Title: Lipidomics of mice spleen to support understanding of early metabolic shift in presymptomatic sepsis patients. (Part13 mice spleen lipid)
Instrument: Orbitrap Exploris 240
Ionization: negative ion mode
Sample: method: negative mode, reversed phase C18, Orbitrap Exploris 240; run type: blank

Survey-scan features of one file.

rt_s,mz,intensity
552,396.891,2.1e4
552,524.850,5.2e4
552,660.825,3.1e4
552,797.604,3.0e4
552,462.879,2.9e4
552,254.917,2.6e4
552,582.881,2.5e4
552,541.839,2.5e4
552,505.802,2.4e4
552,517.834,2.2e4
553,318.937,3.3e4
553,243.947,2.7e4
553,315.834,2.7e4
554,592.837,4.3e4
554,216.781,2.8e4
554,304.903,2.8e4
554,460.876,2.6e4
554,379.156,2.5e4
554,528.864,2.2e4
554,700.804,5.3e4
554,617.226,3.4e4
554,625.803,3.1e4
554,233.915,3.0e4
554,836.781,2.5e4
555,712.838,2.8e4
555,211.949,2.4e4
555,201.848,2.2e4
556,201.822,2.3e4
556,518.832,5.0e4
556,560.886,3.0e4
556,454.135,2.9e4
556,299.919,2.8e4
556,774.744,2.5e4
556,666.060,2.3e4
557,436.877,2.6e4
558,306.859,2.6e4
558,306.909,2.4e4
559,501.859,3.5e4
559,230.766,2.4e4
560,505.802,2.3e4
560,336.931,2.2e4
561,275.906,2.1e4
561,432.857,2.1e4
562,295.043,3.2e4
562,687.774,2.8e4
562,243.947,2.5e4
563,234.761,3.3e4
563,223.848,2.5e4
563,313.856,2.3e4
563,273.918,2.3e4
564,367.906,3.0e4
564,354.913,2.5e4
564,297.908,4.4e4
564,352.854,4.1e4
564,482.811,2.7e4
564,291.884,2.5e4
564,212.947,2.4e4
564,234.912,2.4e4
565,550.798,2.9e4
565,603.810,2.2e4
566,370.886,2.5e4
566,219.950,2.3e4
566,666.060,2.2e4
568,452.845,3.4e4
568,588.820,3.2e4
568,305.900,2.6e4
568,562.815,2.1e4
568,309.174,2.9e4
568,315.965,2.6e4
569,625.803,2.9e4
569,304.903,2.6e4
569,250.980,2.3e4
570,305.927,4.2e4
570,279.857,2.4e4
570,299.905,2.3e4
570,436.817,2.2e4
571,254.917,2.5e4
572,495.845,2.9e4
572,381.858,2.5e4
572,211.831,2.4e4
574,460.876,2.7e4
574,432.857,2.5e4
574,393.171,2.4e4
575,263.852,5.6e4
576,544.840,2.5e4
576,836.779,2.3e4
577,462.879,2.6e4
577,942.060,2.3e4
578,514.833,3.2e4
578,508.817,2.1e4
579,354.913,2.1e4
580,517.112,3.0e4
580,257.955,2.9e4
580,541.839,2.8e4
580,334.939,2.4e4
582,379.156,2.2e4
582,702.807,2.2e4
582,650.794,2.2e4
582,690.845,2.1e4
583,780.759,2.5e4
